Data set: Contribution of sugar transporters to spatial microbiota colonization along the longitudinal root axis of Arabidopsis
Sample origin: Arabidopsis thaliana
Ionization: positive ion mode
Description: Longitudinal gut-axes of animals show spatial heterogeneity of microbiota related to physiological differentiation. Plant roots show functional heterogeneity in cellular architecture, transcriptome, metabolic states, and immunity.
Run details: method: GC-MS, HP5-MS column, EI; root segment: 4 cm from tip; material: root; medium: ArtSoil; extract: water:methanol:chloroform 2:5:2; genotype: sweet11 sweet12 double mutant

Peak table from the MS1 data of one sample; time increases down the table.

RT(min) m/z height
16.92 105.0 4.7e3
16.92 122.1 4.2e3
16.92 119.0 4.1e3
16.92 173.1 3.3e3
16.92 106.0 2.4e3
16.92 218.0 2.1e3
16.92 143.0 1.8e3
16.92 120.0 1.6e3
16.92 164.0 1.6e3
16.92 65.0 1.4e3
16.92 203.0 1.3e3
16.92 117.0 1.2e4
16.92 129.0 9.9e3
16.92 335.2 6.8e3
16.92 145.0 6.1e3
16.92 175.1 2.1e3
16.92 116.0 2.1e3
16.92 118.0 2.1e3
16.92 159.0 2.0e3
16.92 92.0 1.6e3
16.92 177.1 1.5e3
16.92 350.2 1.4e3
16.92 243.0 1.3e3
16.92 171.0 1.7e3
16.92 357.1 1.3e3
16.92 219.0 1.3e3
16.93 199.1 2.4e3
16.93 299.0 1.3e3
16.93 222.2 2.0e3
16.94 264.2 1.9e3
16.96 337.1 1.4e3
16.96 202.0 1.3e3
16.96 217.0 4.9e3
16.96 262.1 2.0e3
16.96 394.1 1.4e3
16.96 305.0 1.3e3
16.97 189.0 1.5e3
16.97 364.1 1.6e3
16.97 336.1 1.3e3
16.99 372.2 2.1e3
17.05 219.0 1.7e3
17.05 265.1 1.3e3
17.05 91.0 3.8e3
17.05 108.0 1.5e3
17.05 177.0 1.4e3
17.05 72.1 1.2e4
17.05 84.1 1.1e4
17.05 105.0 9.8e3
17.05 109.1 9.7e3
17.05 61.0 9.5e3
17.05 89.0 9.3e3
17.05 99.1 8.9e3
17.05 70.1 8.6e3
17.05 188.1 8.3e3
17.05 112.1 7.4e3
17.05 173.1 6.5e3
17.05 199.1 6.2e3
17.05 229.1 6.0e3
17.05 121.1 6.0e3
17.05 93.1 5.7e3
17.05 96.1 5.5e3
17.05 68.1 5.4e3
17.05 174.1 5.3e3
17.05 154.1 5.3e3
17.05 157.0 5.3e3
17.05 355.3 5.2e3
17.05 213.1 5.1e3
17.05 107.0 5.0e3
17.05 115.0 4.8e3
17.05 101.0 4.7e3
17.05 125.1 4.7e3
17.05 223.2 4.5e3
17.05 339.2 3.8e3
17.05 123.1 3.7e3
17.05 86.1 3.5e3
17.05 167.1 2.8e3
17.05 110.1 2.7e3
17.05 189.0 2.6e3
17.05 168.1 2.5e3
17.05 216.1 2.4e3
17.05 153.1 2.4e3
17.05 312.2 2.3e3
17.05 141.0 2.1e3
17.05 163.0 2.1e3
17.05 237.1 2.0e3
17.05 90.0 1.7e3
17.05 266.2 1.6e3
17.05 94.1 1.5e3
17.06 85.1 1.1e4
17.06 241.1 1.0e4
17.06 327.2 9.5e3
17.06 215.1 9.0e3
17.06 135.1 7.4e3
17.06 311.2 5.4e3
17.06 82.1 4.9e3
17.06 285.2 4.8e3
17.06 244.1 4.7e3
17.06 283.2 4.5e3
17.06 269.2 4.2e3
17.06 139.1 3.4e3
